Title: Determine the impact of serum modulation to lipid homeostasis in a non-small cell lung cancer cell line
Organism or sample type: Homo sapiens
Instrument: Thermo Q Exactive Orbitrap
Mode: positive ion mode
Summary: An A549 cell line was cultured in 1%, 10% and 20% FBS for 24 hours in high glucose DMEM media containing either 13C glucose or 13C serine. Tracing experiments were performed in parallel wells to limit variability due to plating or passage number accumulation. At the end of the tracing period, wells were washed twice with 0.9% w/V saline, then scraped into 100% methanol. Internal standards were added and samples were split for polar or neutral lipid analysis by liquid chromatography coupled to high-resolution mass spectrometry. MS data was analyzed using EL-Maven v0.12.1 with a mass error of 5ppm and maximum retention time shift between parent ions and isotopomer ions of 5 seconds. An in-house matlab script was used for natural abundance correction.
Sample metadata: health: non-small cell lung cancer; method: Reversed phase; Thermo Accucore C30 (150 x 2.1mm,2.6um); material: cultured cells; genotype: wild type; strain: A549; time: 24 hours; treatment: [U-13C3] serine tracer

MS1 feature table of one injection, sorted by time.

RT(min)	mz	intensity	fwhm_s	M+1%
4.51	502.293	5.6e5	43	24
4.53	361.273	8.9e4	46	-
4.62	572.333	2.8e5	46	-
4.66	520.340	1.3e5	46	-
4.72	360.232	3.0e5	43	27
4.72	353.130	1.1e5	43	-
4.72	330.336	1.0e5	46	-
4.72	389.268	9.1e4	47	-
4.74	332.201	1.3e5	39	30
4.76	482.324	1.4e5	46	-
4.82	530.288	7.0e5	43	25
4.83	570.353	1.4e5	46	31
4.96	445.308	1.5e5	42	-
5.03	309.349	2.1e5	43	-
5.40	546.355	1.1e5	51	31
5.43	400.342	2.2e5	51	-
5.92	498.345	2.4e5	47	-
6.02	426.357	1.2e5	48	-
6.03	518.321	2.3e5	46	-
6.10	524.334	2.4e5	47	28
6.19	512.416	9.4e4	61	29
6.26	361.365	1.6e5	53	-
6.26	468.389	1.0e5	52	-
6.33	424.363	1.2e5	49	-
6.40	360.362	6.6e5	58	-
6.40	523.359	6.4e5	54	-
6.41	480.308	1.1e5	58	-
6.47	380.336	1.4e5	51	-
6.52	363.310	1.0e5	46	-
6.53	554.176	1.1e5	81	-
6.53	524.361	9.3e4	52	-
6.62	319.284	1.9e5	61	-
6.66	275.258	2.3e5	53	-
6.67	550.350	4.4e5	48	29
6.72	292.284	2.2e5	46	-
6.73	336.310	2.5e5	66	-
6.96	504.334	1.2e5	44	-
7.05	508.303	1.3e5	41	-
7.24	480.345	1.4e5	46	-
7.49	482.360	1.8e5	39	-
7.64	510.355	3.7e5	49	-
7.65	330.246	3.1e5	42	-
7.70	511.359	8.8e4	51	-
7.78	358.367	2.1e5	44	-
7.84	508.376	9.2e4	38	-
8.04	473.340	4.2e5	39	22
8.80	428.373	1.9e5	38	-
8.92	430.389	1.4e5	40	-
8.95	270.315	3.4e5	36	18
9.02	353.341	1.3e5	44	-
9.19	651.442	1.6e5	44	-
9.28	650.438	4.8e5	43	-
9.56	676.454	1.5e5	44	44
9.57	546.353	4.4e5	31	30
9.63	526.376	5.1e5	33	-
9.84	482.324	1.2e5	29	-
9.85	550.386	1.8e5	35	33
10.16	311.294	1.1e5	42	-
10.30	364.342	9.6e4	32	-
10.40	320.315	1.1e5	30	-
10.48	303.289	9.9e4	26	-
10.60	532.366	1.0e5	27	-
10.64	628.194	2.1e5	37	55
11.00	508.376	1.4e5	33	-
11.02	473.281	1.1e5	24	-
11.26	510.392	1.3e5	24	-
11.27	678.469	9.5e4	35	-
11.44	466.329	1.0e5	23	-
11.48	544.421	5.0e5	24	-
11.49	538.387	2.1e5	26	-
11.62	358.277	1.7e5	28	-
11.72	284.294	5.1e5	21	18
11.77	502.374	1.0e5	22	-
11.78	298.310	9.6e4	21	-
11.80	501.371	3.8e5	20	-
11.80	431.384	1.0e5	18	-
11.92	523.299	3.0e5	19	-
11.92	540.326	1.0e5	20	-
11.97	524.302	1.2e5	21	-
12.04	297.278	1.5e5	19	-
12.31	412.414	1.6e5	16	-
12.32	395.388	2.9e5	17	-
12.40	295.299	1.6e5	16	20
12.41	678.469	1.5e5	21	-
12.52	284.294	9.6e4	19	-
12.61	393.297	1.3e5	64	-
12.68	442.425	9.4e4	18	29
12.68	447.380	8.8e4	14	-
12.77	629.195	3.6e5	138	-
12.78	522.204	1.5e5	112	-
12.79	630.192	2.4e5	124	-
12.85	547.360	1.5e5	18	-
12.86	431.238	2.7e5	18	-
12.87	438.348	3.9e5	17	-
12.87	408.310	1.8e5	11	-
12.87	422.326	1.8e5	17	-
12.89	340.393	8.8e4	129	-
12.90	454.292	7.8e5	14	27
12.90	1193.818	4.0e5	9	72
12.90	465.429	1.6e5	12	31
12.90	482.456	1.4e5	14	-
12.90	432.241	1.1e5	13	-
12.90	631.192	1.1e5	58	-
12.91	431.246	1.4e5	14	-
12.91	464.372	1.3e5	15	-
12.91	449.336	1.2e5	13	-
12.91	492.403	1.2e5	14	40
12.92	450.357	9.0e4	19	-
12.93	279.158	5.9e5	17	17
12.93	435.321	1.2e5	17	-
12.94	490.388	9.1e4	18	-
12.95	301.140	1.0e5	22	-
12.97	552.402	3.7e5	15	30
12.97	445.119	2.3e5	317	-
13.10	298.310	1.9e5	18	-
13.12	703.213	2.0e5	16	-
13.14	704.210	1.5e5	17	-
13.14	341.305	1.4e5	46	23
13.14	372.318	1.2e5	115	-
13.15	416.373	1.8e5	14	24
13.16	311.294	3.3e5	11	21
13.16	388.342	3.2e5	21	-
13.16	393.297	3.1e5	43	23
13.27	369.351	1.0e5	11	-
13.28	312.326	2.2e5	13	21
13.52	538.145	1.7e5	101	-
13.52	746.520	1.1e5	106	51
13.57	401.341	1.0e5	13	-
13.65	313.321	1.7e5	11	20
13.66	312.326	1.2e5	16	21
13.80	540.498	1.2e5	26	36
13.81	704.211	3.5e5	49	-
13.84	705.211	1.5e5	45	41
13.96	726.506	1.6e5	13	42
14.01	441.334	1.6e5	11	-
14.04	336.326	1.2e5	133	-
14.07	749.543	1.6e5	12	-
14.10	342.336	1.3e5	96	-
14.11	538.423	1.6e5	15	30
14.14	494.360	2.0e5	11	29
14.19	407.349	1.1e5	9	-
14.22	460.414	1.9e5	8	31
14.25	435.419	9.9e4	11	34
14.30	597.223	1.3e5	56	57
14.32	596.327	2.0e5	40	-
14.33	298.310	7.8e5	10	22
14.34	334.307	2.1e5	9	21
14.35	357.383	3.2e5	9	22
14.36	749.543	3.6e5	10	40
14.39	437.435	4.3e5	9	30
14.39	454.461	3.3e5	9	26
14.40	459.417	1.2e5	8	-
14.40	482.493	9.0e4	9	-
14.41	596.222	3.0e5	49	-
14.43	369.428	2.2e5	84	-
14.48	652.490	1.7e5	12	37
14.63	489.427	1.7e5	10	32
14.63	752.522	1.2e5	11	57
14.64	484.472	2.1e5	9	36
14.65	467.446	1.0e5	9	-
14.67	524.504	1.8e5	10	41
14.71	507.477	1.5e5	9	34
14.73	678.506	4.1e5	24	-
14.75	552.196	1.2e5	42	42
14.76	645.368	9.2e4	7	-
14.77	623.386	3.0e5	7	39
14.77	679.510	1.6e5	25	-
14.77	668.444	1.0e5	7	41
14.78	613.163	2.4e5	40	-
14.78	640.412	1.5e5	8	41
14.82	612.163	5.0e5	51	-
14.82	793.322	1.2e5	8	32
14.82	821.354	1.2e5	6	37
14.82	647.511	1.1e5	11	46
14.82	780.229	1.0e5	18	-
14.83	776.296	4.4e5	7	25
14.83	758.285	3.1e5	8	36
14.83	722.533	9.6e4	11	-
14.84	798.278	2.3e5	8	28
14.84	614.161	1.5e5	39	41
14.86	791.307	1.9e5	9	28
14.88	796.262	1.8e5	9	40
14.89	819.338	1.6e5	9	-
14.90	369.336	1.2e5	8	-
14.92	750.503	1.1e5	12	-
14.92	554.515	9.6e4	13	-
14.95	441.297	2.6e5	89	-
15.04	606.449	1.0e5	16	-
15.04	754.537	1.0e5	11	47
15.06	889.499	6.5e5	9	54
15.06	385.273	5.8e5	9	21
15.06	673.527	3.3e5	9	39
15.06	911.481	3.3e5	9	54
15.06	867.517	2.0e5	8	57
15.09	383.399	6.4e5	56	-
15.09	356.371	1.3e5	39	-
15.12	355.368	5.2e5	49	-
15.12	704.522	3.9e5	11	45
15.12	321.315	3.1e5	55	-
15.12	433.331	2.0e5	38	-
15.12	420.318	1.4e5	62	-
15.12	464.373	1.2e5	86	-
15.12	350.341	9.6e4	7	-
15.12	580.433	9.5e4	11	40
15.13	647.421	2.5e5	7	47
15.13	341.156	9.2e4	193	-
15.15	419.315	5.5e5	84	-
15.15	810.527	8.8e4	15	56
15.18	361.326	3.5e5	58	-
15.18	697.657	9.8e4	38	-
15.22	488.394	1.1e5	32	-
15.25	682.459	1.9e5	7	41
15.25	384.402	1.6e5	51	-
15.25	710.490	1.1e5	7	45
15.25	665.432	1.1e5	6	44
15.26	675.675	2.8e5	37	47
15.28	376.297	1.4e5	52	-
15.30	860.543	3.6e5	8	52
15.35	582.545	1.5e5	24	41
15.41	886.559	6.5e5	7	57
15.42	891.514	1.5e5	7	52
15.46	836.543	1.3e5	14	51
15.48	670.241	3.7e5	24	48
15.48	692.521	1.1e5	21	57
15.49	774.280	1.8e5	6	31
15.50	791.307	1.4e5	6	35
15.51	730.538	1.6e5	11	52
15.52	698.511	1.7e5	8	38
15.55	882.570	9.8e4	15	47
15.56	661.527	1.9e5	8	45
15.58	388.357	1.1e5	8	-
15.60	649.401	2.4e5	7	43
15.61	666.427	2.6e5	7	41
15.61	694.458	9.7e4	7	46
15.62	742.537	1.1e5	10	-
15.65	776.580	5.1e5	9	51
15.65	485.360	1.2e5	8	41
15.67	463.378	2.1e5	8	27
15.67	739.505	1.1e5	6	55
15.70	791.307	2.0e5	6	28
15.70	774.280	1.1e5	6	-
15.73	689.179	9.9e4	22	-
15.74	852.553	2.7e5	9	47
15.75	876.290	9.4e4	7	47
15.75	758.286	9.0e4	5	-
15.76	724.506	3.5e5	12	44
15.76	701.430	2.7e5	12	41
15.76	793.323	1.2e5	5	-
15.77	686.182	6.8e5	21	50
15.77	886.559	4.4e5	8	56
15.78	719.569	1.3e5	13	43
15.78	891.514	8.8e4	8	69
15.79	724.548	1.7e5	9	40
15.80	874.274	1.7e5	9	29
15.81	862.558	1.1e5	18	-
15.84	649.401	3.8e5	6	42
15.85	626.215	1.7e5	20	47
15.85	447.346	1.3e5	43	38
15.86	687.542	1.2e5	16	41
15.87	477.466	1.4e5	6	36
15.89	283.069	2.5e5	190	-
15.93	417.227	5.8e5	104	-
15.94	479.482	4.6e5	7	30
15.94	501.463	1.1e5	9	35
15.95	496.508	4.5e5	7	34
15.96	524.540	1.2e5	7	-
15.97	791.307	3.0e5	6	34
15.97	774.279	1.4e5	6	-
15.98	717.553	3.6e5	8	47
15.98	823.297	1.3e5	15	37
15.99	636.496	1.6e5	13	42
16.00	647.421	4.3e5	6	42
16.00	726.485	9.7e4	5	40
16.01	828.553	4.2e5	9	50
16.03	538.483	8.8e4	12	-
16.04	566.455	2.6e5	12	-
16.08	526.519	3.1e5	8	38
16.08	888.574	2.8e5	6	58
16.08	751.567	2.2e5	10	25
16.08	531.474	2.1e5	8	29
16.08	549.524	1.4e5	12	-
16.08	411.093	9.1e4	131	-
16.09	566.552	2.3e5	8	33
16.09	675.507	1.1e5	300	-
16.10	509.492	1.1e5	8	41
16.10	554.551	9.4e4	9	-
16.11	750.563	4.9e5	11	-
16.12	812.543	2.2e5	8	49
16.14	854.569	5.2e5	9	57
16.16	702.505	5.0e5	23	44
16.17	668.464	3.2e5	6	34
16.17	492.440	2.3e5	6	34
16.17	485.339	1.3e5	5	40
16.17	579.534	1.0e5	9	-
16.17	630.330	8.9e4	91	-
16.18	736.489	1.1e5	7	-
16.18	464.409	9.5e4	6	-
16.20	596.560	1.1e5	13	-
16.21	800.519	1.1e5	15	-
16.22	807.557	2.7e5	29	-
16.22	340.357	1.8e5	8	23
16.22	512.467	1.6e5	11	30
16.23	878.568	2.6e5	9	61
16.23	756.553	2.5e5	9	43
16.24	339.289	1.6e5	10	-
16.25	774.280	4.5e5	6	32
16.25	843.513	3.0e5	10	57
16.25	776.579	2.4e5	9	-
16.25	796.262	2.2e5	6	28
16.25	662.511	2.1e5	20	39
16.25	865.495	1.6e5	8	52
16.25	821.532	1.1e5	9	70
16.25	755.483	9.0e4	9	-
16.26	791.307	7.6e5	6	30
16.26	776.296	3.2e5	6	37
16.26	758.285	1.8e5	5	30
16.26	798.278	1.4e5	5	-
16.26	819.338	1.4e5	6	37
16.28	385.273	1.5e5	9	-
16.28	777.582	1.0e5	11	-
16.31	729.525	4.0e5	45	50
16.31	830.552	2.1e5	16	50
16.31	1356.797	1.3e5	6	-
16.32	690.506	1.2e5	13	48
16.32	804.609	9.0e4	7	44
16.34	1373.825	6.7e5	6	74
16.34	1378.780	2.8e5	6	87
16.34	1357.801	1.2e5	6	73
16.35	688.527	1.6e5	14	42
16.35	711.875	1.5e5	5	57
16.38	738.484	1.2e5	7	64
16.39	516.425	2.7e5	21	-
16.42	744.259	3.9e5	13	76
16.42	864.573	1.2e5	11	58
16.42	517.429	1.0e5	17	-
16.44	826.534	2.3e5	16	45
16.44	1153.719	1.5e5	6	73
16.44	739.513	1.3e5	8	-
16.44	413.120	1.0e5	93	-
16.45	814.558	1.3e5	10	60
16.45	791.526	1.1e5	9	-
16.45	784.461	1.1e5	20	-
16.45	1170.744	9.9e4	5	75
16.46	766.537	6.2e5	10	44
16.46	781.498	1.6e5	9	54
16.46	795.550	1.5e5	11	-
16.46	521.381	1.1e5	25	-
16.46	808.518	9.2e4	7	-
16.47	876.551	2.4e5	8	53
16.48	709.608	1.7e5	8	-
16.48	390.336	8.7e4	5	-
16.49	716.521	3.2e5	34	-
16.52	569.361	8.9e4	8	-
16.53	840.573	1.9e5	6	55
16.54	576.464	1.5e5	14	-
16.55	651.514	1.8e5	12	24
16.55	250.038	9.4e4	354	-
16.56	553.389	6.3e5	14	35
16.56	634.479	3.3e5	12	37
16.57	729.543	5.2e5	6	-
16.57	776.518	4.8e5	9	49
16.57	540.503	3.6e5	7	37
16.57	734.497	1.8e5	6	37
16.57	821.565	9.6e4	11	-
16.58	650.511	5.0e5	10	-
16.59	880.584	6.7e5	9	54
16.59	624.591	1.7e5	20	-
16.59	738.541	1.1e5	15	-
16.59	642.627	1.0e5	14	-
16.61	348.201	2.8e5	233	-
16.61	718.524	1.0e5	23	-
16.61	791.591	9.9e4	57	-
16.61	744.561	8.9e4	20	-
16.62	451.450	9.2e4	12	-
16.63	762.505	2.0e5	10	-
16.64	760.200	6.3e5	16	60
16.64	708.553	2.3e5	21	-
16.64	367.375	1.5e5	28	-
16.64	742.476	1.4e5	17	-
16.65	794.553	3.0e5	12	47
16.65	763.198	1.2e5	15	-
16.65	735.570	1.1e5	12	-
16.65	662.475	1.1e5	6	-
16.66	707.529	4.0e5	19	-
16.66	564.429	1.9e5	14	-
16.67	714.541	1.5e5	12	-
16.67	763.509	1.0e5	16	-
16.67	425.214	8.9e4	261	-
16.67	709.557	8.8e4	21	-
16.68	720.553	4.3e5	10	-
16.68	388.354	1.1e5	22	-
16.68	569.382	1.1e5	16	-
16.69	366.372	6.9e5	27	-
16.69	833.575	1.5e5	20	-
16.69	811.481	1.2e5	16	-
16.70	676.527	2.5e5	12	42
16.70	852.550	2.5e5	13	54
16.70	329.156	1.5e5	256	-
16.71	700.233	2.1e5	13	53
16.71	1375.839	2.0e5	6	66
